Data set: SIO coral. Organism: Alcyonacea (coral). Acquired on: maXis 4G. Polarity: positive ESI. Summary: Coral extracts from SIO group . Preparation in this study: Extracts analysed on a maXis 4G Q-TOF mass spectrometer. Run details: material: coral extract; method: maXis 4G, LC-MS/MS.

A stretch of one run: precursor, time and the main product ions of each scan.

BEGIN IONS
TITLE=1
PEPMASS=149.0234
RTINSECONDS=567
121.0259 9
149.0232 100
END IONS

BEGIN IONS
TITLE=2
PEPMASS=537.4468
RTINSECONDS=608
537.4460 100
END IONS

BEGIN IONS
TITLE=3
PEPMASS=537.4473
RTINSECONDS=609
310.3070 9
537.4466 100
END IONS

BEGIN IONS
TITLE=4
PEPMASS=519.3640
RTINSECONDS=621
110.1044 29
190.9031 55
200.9540 32
519.3566 100
END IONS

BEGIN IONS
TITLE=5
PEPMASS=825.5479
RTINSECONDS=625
117.0930 4
137.1084 6
161.1324 4
214.1410 6
355.2832 3
424.2589 4
656.4004 3
764.5709 3
765.5712 5
821.5625 4
823.0516 5
823.5394 4
825.5471 100
END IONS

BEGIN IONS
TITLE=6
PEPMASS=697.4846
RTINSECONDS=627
121.0981 8
123.1137 6
185.0394 12
269.2201 8
285.2363 10
313.2663 10
441.2404 13
469.2757 33
470.2784 17
496.4442 11
497.3004 10
497.4545 11
498.3141 6
697.4808 100
END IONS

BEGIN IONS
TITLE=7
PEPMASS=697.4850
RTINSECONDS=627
109.0287 9
127.0402 12
135.0848 9
157.1231 13
185.0412 7
215.1913 9
285.2401 22
286.2425 12
441.2474 17
469.2763 44
470.2822 20
497.3081 5
690.5662 8
697.4847 100
END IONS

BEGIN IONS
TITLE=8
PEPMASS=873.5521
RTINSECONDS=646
350.2484 4
462.2073 3
522.2329 4
535.2323 61
536.2376 26
537.2357 3
564.2314 3
567.2576 5
569.2579 4
593.2787 5
594.2452 23
595.2537 100
596.2568 45
597.2549 6
729.5397 4
870.5853 4
871.5912 4
873.5537 64
END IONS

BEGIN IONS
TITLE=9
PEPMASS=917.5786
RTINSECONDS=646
378.1850 9
503.2363 21
504.2521 10
521.2626 10
552.2767 14
565.2429 26
566.2554 21
579.2620 55
580.2614 36
581.2677 22
621.2618 9
635.2885 14
639.2795 76
640.2806 44
799.5479 12
800.5442 9
915.6022 10
917.5815 100
END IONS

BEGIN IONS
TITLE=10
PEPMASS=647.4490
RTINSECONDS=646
139.0742 16
185.0814 11
189.1654 8
195.0635 5
213.0753 35
214.0800 7
310.1409 5
325.2042 12
423.1983 9
425.1967 5
425.2341 11
455.3301 23
456.3361 11
480.2574 6
535.3214 35
536.3271 14
537.3331 9
647.4463 100
END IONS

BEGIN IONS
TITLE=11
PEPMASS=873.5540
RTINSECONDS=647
117.0867 6
173.1175 6
200.1167 6
203.1276 9
417.2481 12
461.1973 6
535.2335 59
536.2342 27
563.2309 7
594.2463 53
595.2517 100
596.2535 75
597.2588 17
850.0604 8
870.0971 13
870.5995 12
871.0834 6
873.5562 83
END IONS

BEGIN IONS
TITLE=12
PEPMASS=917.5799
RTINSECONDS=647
342.1711 11
479.2374 12
480.2516 18
503.2427 14
521.2614 16
551.2700 14
552.2708 28
553.2671 22
565.2413 42
566.2557 17
579.2600 96
580.2628 39
581.2723 23
639.2805 84
640.2822 37
641.2895 18
775.5402 11
917.5812 100
END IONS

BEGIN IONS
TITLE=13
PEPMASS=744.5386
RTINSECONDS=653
187.0761 26
189.0921 12
205.0831 26
207.1438 10
233.0796 19
234.1494 12
244.1271 11
251.0901 44
269.1017 100
308.1532 9
381.2289 21
572.3895 14
575.3496 19
684.5164 12
685.5073 15
687.4700 27
742.5131 18
744.5384 68
END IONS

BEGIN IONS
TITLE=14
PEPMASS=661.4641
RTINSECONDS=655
179.0681 9
189.0777 7
225.0759 22
226.0766 5
227.0905 10
377.2012 9
437.2156 10
549.2923 9
549.3374 22
550.3470 8
658.4957 8
659.5184 5
661.4672 100
END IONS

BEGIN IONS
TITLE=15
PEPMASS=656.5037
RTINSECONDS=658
134.0661 14
161.0603 32
179.0690 28
189.0547 34
190.1215 14
192.1376 13
207.0643 19
225.0742 100
243.0839 38
264.1234 21
282.1328 43
355.2125 39
467.3372 52
468.3382 26
546.3652 21
547.3810 15
579.4559 13
601.4449 19
END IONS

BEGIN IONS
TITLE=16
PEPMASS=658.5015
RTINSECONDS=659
161.0603 13
179.0695 26
189.0564 14
197.0822 16
207.0642 32
225.0743 90
226.0812 15
227.0777 20
243.0845 22
355.2089 21
434.2490 26
467.3309 18
489.3168 26
490.3253 13
546.3737 45
547.3816 17
549.3369 16
658.5005 100
END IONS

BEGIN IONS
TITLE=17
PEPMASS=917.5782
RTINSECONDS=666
503.2419 13
504.2455 10
521.2526 12
552.2697 21
553.2712 8
565.2440 34
566.2437 13
579.2585 50
580.2632 31
581.2679 8
606.2454 11
607.2526 41
608.2570 12
639.2787 45
640.2814 17
799.5499 9
885.5519 14
917.5764 100
END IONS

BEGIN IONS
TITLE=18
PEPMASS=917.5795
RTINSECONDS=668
503.2431 17
504.2472 8
521.2525 16
552.2739 24
553.2755 10
565.2442 37
566.2444 12
579.2598 66
580.2646 39
581.2672 11
606.2475 18
607.2559 41
608.2589 16
639.2823 43
640.2837 20
885.5521 17
886.5536 9
917.5793 100
END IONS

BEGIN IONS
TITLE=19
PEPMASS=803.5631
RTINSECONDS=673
203.1245 4
239.2338 6
289.2535 3
290.2555 4
313.2024 4
313.2734 6
314.2813 4
345.2715 3
363.2913 4
364.2945 3
482.8352 3
497.3067 37
498.3085 6
547.3251 16
548.3291 6
621.5396 4
801.0272 3
803.5615 100
END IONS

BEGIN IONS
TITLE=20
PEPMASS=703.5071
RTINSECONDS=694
286.1494 5
349.1340 6
367.1292 7
434.2789 8
461.2491 11
479.2557 13
480.2528 8
517.3082 7
591.3841 36
592.3887 15
594.4117 8
677.7815 11
703.5095 100
END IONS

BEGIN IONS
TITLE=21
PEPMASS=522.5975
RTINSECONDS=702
268.3033 7
522.5967 100
END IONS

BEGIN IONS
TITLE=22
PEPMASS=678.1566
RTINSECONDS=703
233.1667 3
409.7700 3
439.2017 9
495.1917 4
495.2658 71
496.2708 13
551.2302 5
551.3272 72
551.4135 3
552.3312 36
554.3762 5
606.9035 4
607.3904 57
608.3991 14
663.4526 100
663.6838 3
664.4566 28
665.4612 15
END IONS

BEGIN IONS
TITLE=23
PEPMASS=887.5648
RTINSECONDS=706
531.2369 43
532.2394 22
541.2184 14
547.2357 13
548.2345 16
549.2471 40
551.2640 11
559.2346 21
560.2328 26
591.2597 100
592.2627 66
593.2567 28
608.2596 30
609.2640 40
610.2761 30
611.2772 23
885.5544 20
887.5557 74
END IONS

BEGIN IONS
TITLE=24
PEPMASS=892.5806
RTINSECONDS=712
532.2402 8
549.2458 5
559.2328 5
560.2357 5
591.2590 55
592.2614 85
593.2640 30
594.2667 7
608.2605 8
609.2681 33
610.2725 36
611.2748 15
870.5612 9
871.5635 6
887.5703 8
888.5705 100
889.5720 59
890.5757 17
END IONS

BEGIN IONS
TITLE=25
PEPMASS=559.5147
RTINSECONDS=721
559.3884 5
559.4390 8
559.5153 100
END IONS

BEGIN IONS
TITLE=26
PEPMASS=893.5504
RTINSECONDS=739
532.2412 3
533.2515 2
539.2398 100
540.2422 38
541.2448 11
542.2341 3
551.2578 2
560.2390 2
583.2295 2
592.2685 2
593.2625 4
610.2686 3
611.2754 5
614.2568 2
615.2592 7
889.5760 3
890.5605 4
893.5497 31
END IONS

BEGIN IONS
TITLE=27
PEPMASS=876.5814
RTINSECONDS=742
459.2167 4
460.2160 4
519.2359 3
521.2433 3
533.2512 33
534.2539 45
535.2573 18
592.2651 20
593.2695 91
594.2751 100
594.3889 3
595.2761 37
596.2826 9
871.5712 8
872.5715 100
873.5738 66
874.5751 20
876.5901 2
END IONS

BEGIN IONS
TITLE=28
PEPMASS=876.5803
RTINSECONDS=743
460.2159 2
461.2320 3
520.2366 2
533.2499 24
534.2531 33
535.2563 11
536.2500 3
562.2488 3
592.2632 23
593.2705 59
594.2747 70
595.2104 3
595.2778 28
596.2814 9
871.5670 11
872.5720 100
873.5730 61
874.5772 20
END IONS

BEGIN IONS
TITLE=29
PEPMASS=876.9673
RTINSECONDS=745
460.2192 4
461.2216 4
462.2263 3
532.2387 2
533.2489 22
534.2543 48
535.2567 19
536.2592 5
592.2621 19
593.2692 75
594.2743 100
595.2136 4
595.2770 33
596.2802 13
871.5794 3
872.5692 91
873.5746 66
874.5773 32
END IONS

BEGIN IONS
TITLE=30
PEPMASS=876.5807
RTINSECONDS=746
459.2164 2
460.2173 3
506.2326 1
520.2382 2
521.2433 2
533.2498 21
534.2534 37
535.2556 10
536.2592 2
592.2631 17
593.2687 68
594.2733 76
595.2765 25
596.2806 6
871.5667 8
872.5699 100
873.5730 67
874.5758 17
END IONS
